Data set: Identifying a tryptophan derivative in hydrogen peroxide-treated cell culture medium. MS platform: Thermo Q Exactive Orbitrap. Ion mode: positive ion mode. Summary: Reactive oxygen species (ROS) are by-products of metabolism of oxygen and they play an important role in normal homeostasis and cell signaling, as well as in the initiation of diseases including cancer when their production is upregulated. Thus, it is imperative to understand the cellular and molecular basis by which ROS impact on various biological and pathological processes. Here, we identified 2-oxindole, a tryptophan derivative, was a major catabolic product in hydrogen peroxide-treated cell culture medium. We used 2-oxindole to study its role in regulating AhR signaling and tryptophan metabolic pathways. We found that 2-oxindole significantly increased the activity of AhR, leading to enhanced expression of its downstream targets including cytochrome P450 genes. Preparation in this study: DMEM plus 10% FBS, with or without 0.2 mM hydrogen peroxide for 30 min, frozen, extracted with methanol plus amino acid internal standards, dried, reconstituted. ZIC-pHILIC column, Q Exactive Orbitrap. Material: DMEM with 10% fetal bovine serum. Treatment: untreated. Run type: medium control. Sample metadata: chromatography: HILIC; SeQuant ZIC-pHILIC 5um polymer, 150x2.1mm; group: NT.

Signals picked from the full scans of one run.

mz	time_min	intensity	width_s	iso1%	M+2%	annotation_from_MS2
133.0275	14.59	8.6e5	12	-	-
248.0209	14.59	4.4e5	12	-	-
104.1072	14.72	2.6e7	28	0	-
105.1105	14.72	1.5e6	27	2	-
114.0915	15.02	3.9e5	750	-	-
165.0877	15.04	3.9e5	66	-	-
156.0765	15.06	8.6e5	94	4	-
104.0709	15.06	6.7e5	251	-	-
265.1109	15.25	4.2e5	35	11	-
307.0716	15.46	3.9e5	11	7	4
234.0764	15.48	6.1e5	288	-	-
90.0918	15.94	4.8e5	36	-	-
203.1498	16.06	4.0e5	19	6	-
133.0970	17.38	3.8e6	29	5	4
116.0707	17.38	2.9e6	29	5	-
115.0868	17.38	6.7e5	28	-	-
161.1281	17.96	2.7e6	26	6	-	C7H17N2O2+
144.1017	18.02	5.9e5	25	-	-
251.1594	18.05	5.7e5	19	-	-
246.1806	18.16	7.4e5	19	8	-
100.1124	18.16	5.4e5	72	4	-
141.0506	18.42	6.6e5	563	9	11
84.0813	19.00	1.7e6	25	5	-
130.0861	19.02	6.7e6	24	6	-
191.1021	19.02	5.1e5	19	6	-
147.1124	19.04	2.0e7	24	7	-
155.1266	19.04	3.8e6	23	-	-
137.1032	19.04	9.7e5	23	-	-
169.0943	19.04	9.0e5	22	3	-
358.1994	19.04	5.7e5	22	14	5
90.0951	19.04	4.3e5	22	-	-
139.0176	19.88	1.3e6	578	3	-
97.9917	19.88	7.9e5	576	-	-
123.0403	19.95	2.3e6	741	-	-
175.1184	19.98	3.8e7	33	-	-
185.1267	20.08	2.2e7	31	0	-
176.1217	20.08	2.6e6	33	5	-
184.1236	20.08	8.9e5	28	-	-
176.1157	20.08	4.8e5	29	-	-
143.0394	23.00	5.9e5	220	-	-
157.1697	23.32	5.0e5	118	6	-
234.0764	23.53	9.3e5	217	-	-
128.9265	24.58	2.6e6	18	-	-
128.8741	24.58	5.5e5	12	-	-
234.8513	24.58	5.3e5	26	-	-
168.9054	24.58	4.9e5	26	-	-
129.0337	24.58	4.7e5	16	-	-
128.9794	24.65	2.8e6	10	-	-
129.0327	24.65	9.1e5	8	-	-
831.8101	24.65	8.0e5	26	-	-
128.8730	24.65	7.6e5	12	-	-
592.8016	24.65	7.1e5	26	-	-
168.9845	24.65	4.9e5	24	-	-
128.9532	24.68	2.3e8	37	1	1
234.9170	24.68	5.6e7	35	2	1
168.9455	24.68	4.5e7	37	1	1
274.9092	24.68	3.3e7	32	2	1
296.9172	24.68	2.0e7	35	3	1
318.8991	24.68	1.9e7	32	3	2
340.8809	24.68	1.6e7	30	3	2
380.8989	24.68	1.4e7	32	4	2
526.8818	24.68	1.0e7	29	7	4
402.8811	24.68	9.5e6	30	5	2
380.8733	24.68	8.5e6	27	3	2
464.8815	24.68	7.9e6	29	5	3
486.8633	24.68	6.1e6	27	6	-
632.8459	24.68	6.1e6	26	8	4
212.9351	24.68	5.2e6	35	2	1
252.9275	24.68	3.8e6	34	-	-
800.8101	24.68	3.7e6	24	10	4
106.9718	24.68	3.0e6	42	-	-
486.8375	24.68	2.7e6	27	5	4
592.8275	24.68	1.5e6	26	9	3
758.8189	24.68	1.5e6	24	14	-
676.8096	24.68	1.3e6	24	11	-
968.7742	24.68	1.1e6	24	18	-
614.8094	24.68	1.0e6	24	9	-
769.8102	24.68	1.0e6	20	17	-
590.8548	24.68	9.7e5	27	-	-
636.7912	24.68	9.4e5	24	6	-
643.8367	24.68	9.2e5	24	12	-
685.8277	24.68	9.0e5	26	20	-
658.7732	24.68	8.1e5	24	-	-
698.7914	24.68	7.5e5	24	11	-
420.8656	24.68	7.5e5	29	-	-
895.7831	24.68	6.8e5	20	12	-
906.7738	24.68	6.8e5	24	14	-
853.7922	24.68	6.5e5	24	-	-
354.8939	24.68	5.4e5	27	-	-
760.7919	24.68	4.6e5	24	-	-
720.7733	24.68	4.5e5	24	12	-
782.7739	24.68	4.4e5	24	-	-
581.8365	24.68	4.4e5	24	-	-
665.8188	24.68	4.2e5	20	-	-
548.8637	24.72	7.6e6	27	7	4
446.8449	24.72	5.9e6	27	4	2
716.8280	24.72	4.8e6	26	9	5
424.8630	24.72	4.6e6	27	4	3
610.8640	24.72	4.4e6	27	8	5
358.9172	24.72	4.4e6	35	5	-
208.9379	24.72	4.1e6	35	-	-
694.8461	24.72	3.9e6	27	11	6
570.8456	24.72	3.7e6	27	6	4
778.8283	24.72	2.6e6	26	12	6
442.8995	24.72	2.6e6	30	-	-
654.8278	24.72	2.5e6	26	9	4
884.7922	24.72	2.3e6	24	16	6
552.8090	24.72	2.3e6	24	6	3
508.8453	24.72	2.1e6	26	-	-
674.8369	24.72	1.6e6	24	13	-
314.9016	24.72	1.4e6	30	-	-
738.8099	24.72	1.3e6	24	11	5
530.8272	24.72	1.3e6	24	7	-
705.8370	24.72	1.3e6	26	14	-
862.8104	24.72	1.2e6	26	16	-
842.8010	24.72	1.2e6	24	17	-
747.8280	24.72	1.2e6	26	-	-
621.8549	24.72	1.0e6	27	13	-
946.7925	24.72	1.0e6	24	15	8
789.8193	24.72	9.8e5	22	13	-
601.8457	24.72	9.6e5	26	14	-
822.7921	24.72	9.2e5	24	14	-
727.8188	24.72	9.2e5	22	18	-
579.8638	24.72	9.0e5	27	9	-
811.8014	24.72	7.6e5	24	17	-
358.8913	24.72	7.5e5	29	-	-
169.9796	24.72	7.1e5	30	-	-
915.7918	24.72	6.3e5	22	-	-
873.8011	24.72	6.2e5	24	22	-
957.7832	24.72	4.9e5	18	13	-
937.7736	24.72	4.3e5	24	33	-
623.8275	24.72	4.1e5	14	-	-
128.9800	24.75	2.8e6	22	-	-
663.8459	24.75	1.3e6	24	11	-
926.7832	24.75	1.0e6	20	16	-
559.8546	24.75	5.9e5	27	-	-
612.8367	24.75	5.6e5	24	9	-
234.9828	24.75	5.4e5	26	-	-
696.8189	24.75	5.2e5	24	12	-
168.9857	24.75	5.0e5	25	-	-
780.8010	24.75	4.4e5	20	16	-
105.0426	24.78	1.1e6	30	-	-
128.9803	24.90	2.0e6	8	-	-
128.9274	25.01	1.1e6	6	-	-
128.9800	25.03	1.4e6	6	-	-
141.0507	25.38	4.4e5	22	2	9
144.9272	25.45	1.5e6	14	1	5
78.9562	25.63	1.4e6	36	-	-
162.8991	25.65	6.5e5	27	-	-
160.9009	25.67	5.0e6	28	-	-
216.8672	25.67	6.1e5	24	-	-
176.8748	25.74	2.3e7	18	1	22
94.9300	25.74	1.8e7	23	-	-
276.8306	25.74	1.3e6	17	2	25
232.8410	25.74	9.5e5	17	-	-
314.7863	25.74	8.4e5	17	2	33
376.7865	25.74	6.4e5	14	3	32
338.8309	25.74	4.6e5	17	-	-
298.8125	25.74	4.4e5	23	3	27
96.9280	25.76	2.9e6	21	-	-
138.9192	25.76	7.1e5	23	-	-
250.0502	25.78	2.1e6	41	6	4
144.9273	26.25	7.0e5	26	-	-
